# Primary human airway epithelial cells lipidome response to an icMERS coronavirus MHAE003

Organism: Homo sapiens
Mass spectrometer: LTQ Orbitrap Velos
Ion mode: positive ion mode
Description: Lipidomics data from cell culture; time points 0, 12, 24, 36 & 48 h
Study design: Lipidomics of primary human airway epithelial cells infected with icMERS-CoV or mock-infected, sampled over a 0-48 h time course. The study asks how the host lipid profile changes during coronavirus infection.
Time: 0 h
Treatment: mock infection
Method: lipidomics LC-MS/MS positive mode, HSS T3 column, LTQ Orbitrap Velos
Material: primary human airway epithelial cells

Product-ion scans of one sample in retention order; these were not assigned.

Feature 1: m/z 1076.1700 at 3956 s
296.3301, 0.059
300.3250, 0.061
524.5748, 0.918
525.5784, 0.150
526.5820, 0.073
550.5903, 0.090
551.5934, 0.165
552.6057, 1.000

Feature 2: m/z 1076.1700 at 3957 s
524.7862, 0.845
525.7718, 0.249
526.7651, 0.066
550.8308, 0.212
551.8237, 0.284
552.8148, 1.000
1058.1093, 0.032

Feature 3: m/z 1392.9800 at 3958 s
284.7928, 0.418
640.2057, 0.438
675.7427, 0.425
737.2657, 0.520
746.8177, 0.460
764.4695, 0.718
792.0889, 0.416
895.2715, 0.540
935.6887, 0.507
1088.4698, 0.384
1121.7367, 0.481
1143.6687, 0.831
1183.6871, 0.464
1213.6230, 0.543
1221.9648, 0.353
1229.5050, 0.389
1285.8922, 0.785
1328.8427, 0.705
1341.3193, 0.905
1350.0068, 0.516
1375.4281, 1.000
1387.5610, 0.558

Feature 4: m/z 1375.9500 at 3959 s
600.1245, 0.401
611.5033, 0.350
695.8103, 0.443
741.7644, 0.423
759.7773, 0.425
777.2140, 0.715
786.8157, 0.385
804.8173, 0.378
849.0382, 0.383
950.6771, 0.661
1012.3663, 0.632
1017.2441, 0.402
1044.1554, 0.432
1136.3843, 0.588
1158.1727, 0.514
1254.9434, 0.464
1264.8080, 0.641
1278.7341, 0.889
1304.2216, 0.357
1316.3292, 0.681
1346.8807, 1.000
1358.6257, 0.647

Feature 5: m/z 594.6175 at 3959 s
366.6524, 0.082
422.6545, 0.231
480.7570, 0.070
481.7369, 0.106
548.7698, 0.059
559.8458, 0.128
560.8943, 0.063
565.8832, 0.050
575.9039, 0.116
576.8616, 1.000
577.7915, 0.632

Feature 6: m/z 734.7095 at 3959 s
184.1387, 0.820
463.5688, 0.206
465.5292, 0.113
491.5715, 0.115
519.6288, 0.145
524.9186, 0.097
547.7644, 0.085
573.6749, 0.109
658.8748, 0.286
674.9368, 0.092
675.9233, 0.100
676.8328, 0.414
677.8042, 0.158
678.8448, 0.080
689.0033, 0.095
697.9639, 0.136
698.9135, 0.149
699.9176, 0.290
702.0005, 0.085
715.9005, 0.464
716.9231, 1.000
717.8917, 0.744

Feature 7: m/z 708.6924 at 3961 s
184.2376, 0.044
439.5284, 0.382
465.5570, 0.061
493.6584, 0.061
519.7241, 0.052
535.7943, 0.044
536.8649, 0.095
537.7785, 0.107
538.8330, 0.059
547.6263, 0.048
621.6437, 0.137
632.8733, 0.090
645.9565, 0.094
650.8079, 0.466
651.7385, 0.518
652.7566, 0.773
653.7661, 0.105
663.4329, 0.077
673.9702, 0.130
689.9844, 0.284
690.9363, 1.000
691.8916, 0.462

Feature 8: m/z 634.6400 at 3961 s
252.2679, 0.103
253.2712, 0.114
254.2746, 0.045
264.2680, 0.730
265.2713, 1.000
266.2745, 0.344
268.2993, 0.112
282.2785, 0.185
283.2817, 0.231
284.2844, 0.080
369.3914, 0.030
592.6407, 0.036
616.6339, 0.098
634.6341, 0.173

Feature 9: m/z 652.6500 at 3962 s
589.8687, 0.055
606.9052, 0.639
616.9594, 0.107
633.9120, 0.220
634.9231, 1.000
635.8311, 0.151

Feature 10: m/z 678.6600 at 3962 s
618.8928, 0.033
620.8440, 0.141
621.7084, 0.038
622.7313, 0.046
632.9529, 0.033
642.9238, 0.036
643.9506, 0.031
659.9064, 0.158
660.8812, 1.000
661.7829, 0.205

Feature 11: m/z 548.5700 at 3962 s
123.1128, 0.048
473.6625, 0.040
529.8263, 0.124
530.8038, 1.000
531.6194, 0.086

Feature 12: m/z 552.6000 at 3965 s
268.2993, 0.048
272.2944, 0.084
282.3153, 0.043
284.2942, 0.026
285.2976, 0.026
294.3149, 0.068
295.3185, 0.078
296.3306, 0.533
297.3340, 0.086
300.3254, 0.216
324.3622, 0.018
352.3925, 0.021
533.5847, 0.073
534.5988, 0.118
552.6060, 1.000

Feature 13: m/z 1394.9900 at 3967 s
518.7065, 0.170
573.9728, 0.137
696.0552, 0.176
784.7434, 0.148
792.8052, 0.204
806.9507, 0.164
820.8486, 0.176
822.8217, 0.321
836.9875, 0.120
848.6997, 0.165
849.7981, 0.116
850.8290, 0.228
871.0658, 1.000
873.0167, 0.122
1035.3817, 0.152
1056.0610, 0.122
1104.6877, 0.113
1155.3202, 0.219
1335.3965, 0.117
1339.2638, 0.140
1361.4528, 0.128
1377.6833, 0.135

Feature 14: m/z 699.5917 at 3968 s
357.4067, 0.502
375.3605, 0.159
429.4142, 1.000
430.1165, 0.062
447.4211, 0.056
540.7588, 0.037
554.7717, 0.040
568.7740, 0.047
681.0308, 0.286
681.8284, 0.517

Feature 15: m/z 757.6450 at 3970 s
184.2053, 0.036
501.6651, 0.034
589.8491, 0.033
599.9908, 0.036
603.8896, 0.033
627.0026, 0.041
631.8668, 0.032
640.9130, 0.043
643.9069, 0.038
644.8119, 0.123
645.8185, 0.093
697.9380, 0.053
698.8723, 0.058
699.9225, 0.426
701.9762, 0.111
712.0441, 0.125
712.9789, 0.069
721.9825, 0.113
725.8635, 0.047
738.9447, 0.222
739.9639, 1.000
741.0328, 0.075

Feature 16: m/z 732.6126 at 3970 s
97.1011, 0.035
102.9847, 0.251
111.1167, 0.031
120.9952, 1.000
184.0730, 0.782
193.0160, 0.186

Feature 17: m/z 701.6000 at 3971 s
359.4442, 0.185
375.4255, 0.140
376.4574, 0.146
377.4356, 0.063
429.5046, 0.660
430.5022, 1.000
431.5037, 0.510
682.8149, 0.998
683.8518, 0.508

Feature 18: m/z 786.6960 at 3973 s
184.1599, 0.980
364.4395, 0.318
365.4003, 0.038
393.6555, 0.034
423.6811, 0.157
503.5442, 0.037
504.7585, 0.038
550.9530, 0.049
558.8839, 0.039
601.7960, 0.055
645.9480, 0.057
669.8969, 0.106
674.8809, 0.037
699.0527, 0.042
699.8683, 1.000
726.0991, 0.034
729.0293, 0.063
730.0900, 0.041
730.8904, 0.037
768.1449, 0.354
769.0020, 0.532
770.0858, 0.072

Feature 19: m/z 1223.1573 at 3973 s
507.9601, 0.031
524.8785, 0.084
525.9015, 0.164
526.8456, 0.107
527.7871, 0.133
596.7096, 0.036
612.7772, 0.039
618.6255, 0.039
630.7568, 0.032
636.6909, 0.050
680.7310, 0.052
697.0750, 0.212
698.0519, 1.000
698.9846, 0.820
699.9191, 0.290
1149.4755, 0.030
1205.4240, 0.052

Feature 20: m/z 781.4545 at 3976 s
340.1492, 0.543
388.9124, 0.047
390.4126, 0.130
405.9799, 0.039
408.1553, 0.198
524.8154, 0.032
669.9086, 0.045
693.8295, 0.161
694.7943, 0.176
695.8206, 0.030
707.8009, 0.060
721.7990, 0.054
722.7863, 0.044
723.9465, 0.065
725.0651, 0.145
725.8550, 0.729
734.9878, 0.031
745.9695, 0.057
746.8573, 0.060
763.0648, 0.387
763.9932, 0.598
764.6346, 1.000

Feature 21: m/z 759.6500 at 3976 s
184.1656, 0.264
475.7263, 0.032
491.5595, 0.031
503.5557, 0.086
504.3250, 0.046
531.7744, 0.035
700.0055, 0.049
700.9330, 0.057
701.9427, 0.209
702.9958, 0.035
703.8335, 0.108
722.9915, 0.044
724.1293, 0.086
740.9629, 0.298
741.9718, 1.000
743.0254, 0.091

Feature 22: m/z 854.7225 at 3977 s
184.1277, 0.263
475.5175, 0.088
551.7346, 0.069
588.6458, 0.070
612.9016, 0.059
699.1357, 0.100
699.8158, 0.913
713.0990, 0.110
713.9066, 1.000
714.9302, 0.059
741.9326, 0.062
742.8923, 0.188
768.0535, 0.097
795.9207, 0.063
797.1333, 0.117
798.9919, 0.119
809.1388, 0.054
812.0128, 0.084
819.0702, 0.072
836.0342, 0.153
837.0148, 0.897
837.9200, 0.107

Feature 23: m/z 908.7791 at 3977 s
524.8174, 0.841
525.7969, 0.373
551.7688, 0.161
577.7938, 0.095
579.7696, 0.220
589.7638, 0.197
617.7990, 0.125
711.8280, 0.077
735.9790, 0.125
754.0237, 0.178
768.0466, 0.073
795.9114, 0.080
797.0347, 0.100
846.0981, 0.112
849.0732, 0.146
851.1190, 0.109
853.0430, 0.089
858.0116, 0.414
874.0129, 0.383
890.1954, 0.296
891.1006, 1.000
891.9823, 0.263

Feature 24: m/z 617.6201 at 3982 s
183.1793, 0.046
211.2605, 0.038
225.2225, 0.040
239.2877, 0.057
253.2684, 0.057
267.2972, 0.068
295.3664, 0.092
379.4244, 0.100
421.5072, 0.092
477.6823, 0.078
491.6790, 0.105
519.6533, 0.078
533.6944, 0.087
543.7741, 0.038
547.7259, 0.079
559.7152, 0.083
561.7072, 0.115
571.8371, 0.071
581.8109, 0.067
598.9479, 0.048
599.8136, 1.000
600.6939, 0.056

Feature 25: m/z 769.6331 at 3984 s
615.3798, 0.036
624.9174, 0.048
627.7777, 0.074
628.8464, 0.216
629.6903, 0.036
630.6429, 0.045
644.0970, 0.047
652.9938, 0.118
656.9746, 0.049
657.8173, 0.045
708.9038, 0.038
709.8916, 0.110
711.0382, 0.057
711.8608, 0.164
712.7810, 0.198
713.8555, 0.245
723.9840, 0.058
726.9286, 0.033
734.0287, 0.082
751.0132, 0.474
751.9731, 1.000
753.1355, 0.099

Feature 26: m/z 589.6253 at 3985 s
137.1085, 0.033
151.1731, 0.063
435.6811, 0.031
449.6655, 0.041
476.6649, 0.127
505.7603, 0.040
515.6915, 0.040
519.8237, 0.030
529.6639, 0.033
531.7153, 0.053
547.7958, 0.030
551.8954, 0.043
553.8360, 0.077
570.8096, 0.118
571.7871, 1.000
572.8193, 0.170

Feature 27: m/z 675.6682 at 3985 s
307.2935, 0.045
321.3891, 0.035
363.4182, 0.036
601.8701, 0.039
615.8467, 0.047
617.8365, 0.049
618.7452, 0.126
619.7422, 0.476
629.8934, 0.145
639.8486, 0.089
643.9709, 0.034
656.9076, 0.166
657.8726, 1.000
658.8309, 0.110

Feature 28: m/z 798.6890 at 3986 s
184.1469, 0.190
496.9575, 0.037
657.8389, 0.372
685.9874, 0.031
686.9950, 0.074
699.0533, 0.036
699.8677, 0.326
722.9855, 0.042
724.9624, 0.046
738.9724, 0.101
739.9171, 0.089
740.9600, 0.146
742.9172, 0.140
752.8721, 0.058
757.0591, 0.041
763.0305, 0.082
763.8916, 0.042
765.4456, 0.060
767.1245, 0.040
780.9381, 1.000
781.8221, 0.156

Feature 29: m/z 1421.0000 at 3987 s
379.8636, 0.455
449.4169, 0.340
488.5622, 0.377
577.1096, 0.330
601.6882, 0.802
696.0046, 0.368
828.5454, 1.000
845.9767, 0.414
850.6116, 0.374
949.4563, 0.422
1034.3784, 0.315
1087.3511, 0.384
1117.8538, 0.355
1167.2649, 0.507
1183.7313, 0.465
1189.7190, 0.412
1291.8889, 0.712
1299.9822, 0.692
1315.2285, 0.333
1343.0267, 0.514
1367.5846, 0.324
1381.4967, 0.319

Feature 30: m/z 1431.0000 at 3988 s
529.5204, 0.246
610.5411, 0.375
643.7977, 0.261
728.7082, 0.253
804.9725, 0.238
806.8646, 0.377
825.9164, 0.365
828.8862, 0.376
829.9779, 0.372
837.8146, 0.232
869.8250, 0.293
880.9707, 0.253
1004.4022, 0.231
1220.5272, 0.340
1287.7466, 0.246
1311.4928, 0.315
1318.4718, 0.260
1321.2961, 0.489
1371.4630, 0.747
1372.5457, 0.293
1412.6631, 1.000
1413.5944, 0.825

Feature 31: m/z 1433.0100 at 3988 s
743.2321, 0.316
830.7755, 0.609
845.9773, 0.460
848.8008, 0.282
857.6339, 0.276
871.8073, 0.440
875.5162, 0.402
963.9880, 0.298
1057.1786, 0.308
1083.5220, 0.301
1104.2806, 0.376
1227.6276, 0.372
1229.5081, 0.350
1286.0186, 0.278
1386.8611, 0.288
1390.0905, 0.357
1396.4241, 0.318
1400.4861, 0.283
1414.7128, 1.000
1415.4755, 0.877
1419.8716, 0.282
1424.1318, 0.319

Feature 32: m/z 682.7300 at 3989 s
646.0229, 0.101
664.0259, 1.000
664.9968, 0.248

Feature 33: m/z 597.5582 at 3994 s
145.1655, 0.083
158.0698, 0.035
173.1352, 0.253
201.2030, 1.000
217.2428, 0.060
219.1897, 0.088
243.2215, 0.102
261.3046, 0.072
519.5854, 0.062
561.9270, 0.043
578.8196, 0.167
579.7737, 0.253
580.7944, 0.093

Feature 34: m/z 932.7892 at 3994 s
98.0977, 0.074
101.9564, 0.075
175.9745, 0.070
184.0731, 1.000
195.0018, 0.079
299.8156, 0.070
324.3564, 0.075
487.9745, 0.081
526.5861, 0.123
539.6265, 0.074
583.7887, 0.075
646.4627, 0.073
721.1263, 0.075

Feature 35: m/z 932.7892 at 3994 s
549.7988, 0.083
575.7736, 0.053
577.8260, 0.185
603.7528, 0.271
615.6919, 0.316
617.8785, 0.051
631.7900, 0.054
633.8471, 0.277
659.7566, 0.235
852.1558, 0.090
857.1920, 0.080
870.1354, 0.123
872.4878, 0.054
875.1725, 0.137
880.0275, 0.217
882.0938, 0.822
888.2158, 0.067
897.9941, 1.000
899.0662, 0.141
914.2152, 0.186
915.1562, 0.744
916.0483, 0.317

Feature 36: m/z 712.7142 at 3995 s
419.4300, 0.038
467.6899, 0.041
495.6898, 0.040
551.7548, 0.042
552.7169, 0.051
581.7336, 0.078
582.8479, 0.056
586.8617, 0.041
600.8853, 0.044
601.7415, 0.078
612.0492, 0.064
612.9755, 0.068
629.8381, 0.047
654.6401, 0.039
655.8217, 0.231
656.7610, 1.000
657.7612, 0.721
677.9027, 0.088
678.9287, 0.050
694.9159, 0.278
695.9248, 0.873
697.0024, 0.104

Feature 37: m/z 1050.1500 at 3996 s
445.3179, 0.060
524.5749, 0.519
525.5786, 1.000
526.5820, 0.501

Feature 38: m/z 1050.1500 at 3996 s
524.8243, 0.633
525.8014, 1.000
526.7665, 0.386

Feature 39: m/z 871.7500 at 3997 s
184.1772, 1.000
185.1304, 0.134
559.7534, 0.040
615.7148, 0.212
686.9589, 0.101
812.0143, 0.040
814.0325, 0.031
816.0800, 0.049
853.0486, 0.169
854.0507, 0.530
854.9392, 0.040

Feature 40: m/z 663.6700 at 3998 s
551.4719, 0.160
606.9518, 0.057
607.6143, 1.000
608.2765, 0.056
644.9390, 0.147
645.9153, 0.294
646.8933, 0.050

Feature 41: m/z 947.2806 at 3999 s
550.6538, 0.209
617.8583, 0.143
633.7903, 0.147
673.7369, 0.144
830.0021, 0.253
842.4135, 0.256
860.0952, 0.172
866.1354, 0.145
871.9873, 0.243
884.1366, 0.232
887.2522, 0.414
888.2449, 0.402
889.2261, 0.416
889.9851, 0.152
892.0079, 0.304
901.9946, 0.144
911.1409, 0.227
912.2047, 0.286
913.1761, 0.141
929.1354, 0.994
930.1982, 1.000
931.2590, 0.195

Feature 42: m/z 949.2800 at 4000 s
410.9114, 0.081
550.7943, 0.110
551.9762, 0.152
577.9570, 0.150
652.8680, 0.091
860.1584, 0.088
868.2244, 0.206
873.0079, 0.159
882.1533, 0.088
886.1718, 0.174
887.6017, 0.087
889.0864, 0.126
891.1531, 0.236
893.2269, 0.088
894.1598, 0.085
896.1046, 0.089
913.2395, 0.095
914.2396, 0.369
917.1929, 0.123
918.4406, 0.115
931.2716, 1.000
932.2750, 0.312

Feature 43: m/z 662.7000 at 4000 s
602.7565, 0.050
604.8809, 0.085
606.7860, 0.115
626.8534, 0.105
643.9600, 0.088
644.9105, 1.000
645.9414, 0.218

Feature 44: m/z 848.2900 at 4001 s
149.0444, 0.672
151.0411, 0.091
167.0551, 0.214
184.0727, 0.407
185.0767, 0.113
221.0835, 1.000
222.0842, 0.214
223.0804, 0.226
225.0423, 0.897
226.0425, 0.217
227.0383, 0.188
239.0943, 0.611
240.0947, 0.150
241.0908, 0.115
281.0506, 0.244
295.1021, 0.245
296.1027, 0.108
299.0608, 0.379
300.0609, 0.135
301.0571, 0.161
357.0673, 0.090
369.1195, 0.093

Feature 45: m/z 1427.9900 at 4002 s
549.7350, 0.068
550.8057, 0.217
575.8060, 0.334
576.6998, 0.364
577.7947, 0.284
578.8030, 0.312
603.8284, 0.059
605.8564, 0.157
823.1677, 0.178
823.8342, 0.264
824.8138, 0.328
825.8828, 0.172
832.7712, 0.060
849.7843, 0.478
850.7766, 0.956
851.7422, 1.000
852.7816, 0.939
853.7168, 0.437
877.8962, 0.213
878.8872, 0.248
879.8480, 0.187
1410.5276, 0.079

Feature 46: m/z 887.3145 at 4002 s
573.6425, 0.058
703.9006, 0.072
772.1418, 0.055
774.8165, 0.147
785.0114, 0.051
785.8674, 0.069
799.1432, 0.087
799.8939, 0.064
824.1553, 0.056
827.2528, 0.185
828.2300, 0.112
829.9890, 0.111
831.1096, 0.060
842.2015, 0.068
843.4220, 0.064
852.0856, 0.087
853.0880, 0.081
856.1029, 0.078
856.9438, 0.054
869.1228, 1.000
870.0847, 0.656
871.0328, 0.061

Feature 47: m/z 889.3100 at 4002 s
453.5395, 0.119
479.4254, 0.084
575.7469, 0.076
577.7944, 0.085
578.8030, 0.143
589.7126, 0.195
618.8915, 0.071
620.5978, 0.074
630.6302, 0.065
747.9440, 0.082
771.9188, 0.117
801.9277, 0.188
826.0288, 0.065
829.1008, 0.294
829.9458, 0.089
830.9705, 0.116
831.9740, 0.198
842.1080, 0.062
843.2158, 0.064
857.5397, 0.071
871.0630, 1.000
872.0863, 0.781

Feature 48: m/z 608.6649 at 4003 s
253.2965, 0.073
552.6348, 0.131
562.8159, 0.228
573.8094, 0.075
589.8689, 0.184
590.8656, 1.000
591.8469, 0.523

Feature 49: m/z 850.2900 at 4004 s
149.0444, 0.860
150.0435, 0.136
151.0412, 0.220
167.0550, 0.227
221.0838, 1.000
222.0845, 0.376
223.0805, 0.579
225.0422, 0.919
226.0421, 0.343
227.0391, 0.508
239.0945, 0.699
240.0947, 0.276
241.0901, 0.281
274.9709, 0.142
281.0508, 0.173
282.0514, 0.185
283.0474, 0.184
295.1028, 0.247
297.0988, 0.215
299.0613, 0.335
300.0615, 0.213
301.0578, 0.365

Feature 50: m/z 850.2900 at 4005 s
207.2621, 0.261
221.2184, 0.679
222.2287, 0.381
223.2773, 0.514
224.2209, 0.191
225.2478, 0.134
281.2687, 0.145
283.3304, 0.234
295.2717, 0.597
296.3139, 0.481
297.2966, 0.674
298.2423, 0.172
369.4308, 0.385
370.4153, 0.455
371.2924, 1.000
372.3367, 0.382
373.3281, 0.145
575.7670, 0.331
576.7791, 0.302
832.1691, 0.280
832.9269, 0.184
833.5560, 0.726

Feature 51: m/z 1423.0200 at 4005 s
547.7411, 0.130
548.7701, 0.162
573.8423, 0.262
574.8314, 0.133
575.9351, 0.208
576.8391, 0.259
601.9010, 0.188
602.8220, 0.098
821.6812, 0.347
822.7775, 0.306
830.3315, 0.110
847.8440, 0.639
848.7723, 0.486
849.7992, 0.603
850.7754, 1.000
874.0306, 0.165
875.7190, 0.225
876.7504, 0.343
1159.3085, 0.100
1242.6652, 0.094
1405.4569, 0.126
1417.8953, 0.118

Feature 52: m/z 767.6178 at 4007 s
245.3022, 0.065
459.5094, 0.063
513.5472, 0.129
515.5701, 0.074
539.6174, 0.108
625.8835, 0.070
636.9736, 0.108
651.0310, 0.097
655.8174, 0.109
662.9777, 0.084
693.1874, 0.096
693.8762, 0.167
707.9865, 0.065
709.9224, 0.171
710.7842, 0.174
711.8112, 0.999
722.0164, 0.055
723.8969, 0.103
732.9795, 0.061
749.0676, 0.445
749.9397, 1.000
750.9000, 0.128

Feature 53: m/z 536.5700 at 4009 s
281.2849, 0.110
492.7961, 0.065
503.3020, 0.198
517.7725, 0.096
519.0408, 1.000
519.8177, 0.093

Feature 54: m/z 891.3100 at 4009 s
549.8230, 0.047
563.7908, 0.110
564.7219, 0.048
577.7626, 0.067
578.8859, 0.039
589.7582, 0.238
590.8993, 0.068
591.8347, 0.150
603.8331, 0.051
618.0134, 0.069
705.9438, 0.043
708.8583, 0.052
831.2795, 0.095
832.9034, 1.000
833.9060, 0.061
835.8693, 0.165
846.1394, 0.129
846.8821, 0.040
855.1427, 0.046
856.1606, 0.054
873.2491, 0.411
874.1785, 0.371

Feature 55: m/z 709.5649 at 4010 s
597.4413, 0.175
598.4448, 0.207
653.5032, 0.668
654.5076, 1.000
709.5660, 0.068

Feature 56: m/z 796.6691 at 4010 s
147.0309, 0.065
154.8616, 0.074
184.0727, 1.000
202.0269, 0.056
255.7930, 0.069
403.9615, 0.068
404.7494, 0.061
479.5401, 0.063
509.3171, 0.080
532.3456, 0.066
541.3610, 0.088
545.7617, 0.059
554.5141, 0.059
564.5168, 0.058
568.4939, 0.056
600.1121, 0.067
620.5149, 0.073
778.7042, 0.194

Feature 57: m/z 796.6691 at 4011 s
184.1818, 0.034
419.4612, 0.058
475.4951, 0.075
495.6628, 0.045
629.6960, 0.078
655.8466, 0.136
680.0712, 0.059
684.9307, 0.074
709.6829, 0.140
725.7695, 0.034
733.9298, 0.033
738.9305, 0.035
739.9547, 0.065
740.9092, 0.231
747.5251, 0.033
750.9292, 0.042
751.8893, 0.270
760.9878, 0.047
763.8198, 0.071
778.2554, 0.263
779.0084, 1.000
780.0085, 0.119

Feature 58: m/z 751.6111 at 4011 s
401.2236, 0.062
415.2389, 0.042
429.2544, 0.125
443.2700, 0.136
457.2859, 0.105
471.3011, 0.139
485.3171, 0.162
499.3327, 0.134
513.3480, 0.139
527.3638, 0.140
541.3789, 0.095
555.3947, 0.091
569.4111, 0.074
583.4260, 0.239
639.4889, 1.000
695.5512, 0.245
751.6122, 0.033

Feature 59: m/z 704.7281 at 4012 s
184.1128, 0.035
686.1415, 0.090
686.9346, 1.000
687.8219, 0.053

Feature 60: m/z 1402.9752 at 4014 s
631.7780, 0.452
709.7997, 0.466
741.7473, 0.357
802.0739, 0.777
830.2394, 0.353
838.4534, 0.347
841.0603, 0.305
844.1553, 0.530
853.8724, 0.354
1003.2092, 0.310
1038.2434, 0.447
1066.3845, 0.469
1084.3274, 0.394
1098.4310, 0.437
1121.2118, 0.495
1239.2240, 0.457
1252.6711, 0.428
1272.6030, 0.320
1292.5712, 0.369
1335.1523, 0.327
1344.6061, 0.338
1386.7188, 1.000

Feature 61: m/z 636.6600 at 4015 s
281.3341, 0.058
478.6631, 0.044
576.7153, 0.043
580.7456, 0.080
590.9086, 0.033
601.8734, 0.081
617.8961, 0.077
618.8682, 1.000
619.8525, 0.145

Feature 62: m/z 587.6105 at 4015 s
167.2003, 0.066
529.7398, 0.066
531.6788, 0.040
551.7781, 0.069
568.8673, 0.069
569.7980, 1.000
570.7311, 0.048

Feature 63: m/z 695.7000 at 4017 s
525.6782, 0.836
550.7692, 0.506
555.5236, 0.047
564.8296, 0.066
569.4485, 0.042
578.8835, 0.084
583.7645, 0.048
625.6829, 0.043
632.9826, 0.080
635.0193, 0.057
636.9172, 0.051
637.8204, 0.140
638.7582, 0.131
639.6848, 0.966
640.6788, 0.064
659.1788, 0.044
660.0365, 0.089
660.9487, 0.241
662.0021, 0.111
676.9506, 0.806
677.9193, 1.000
678.8985, 0.299
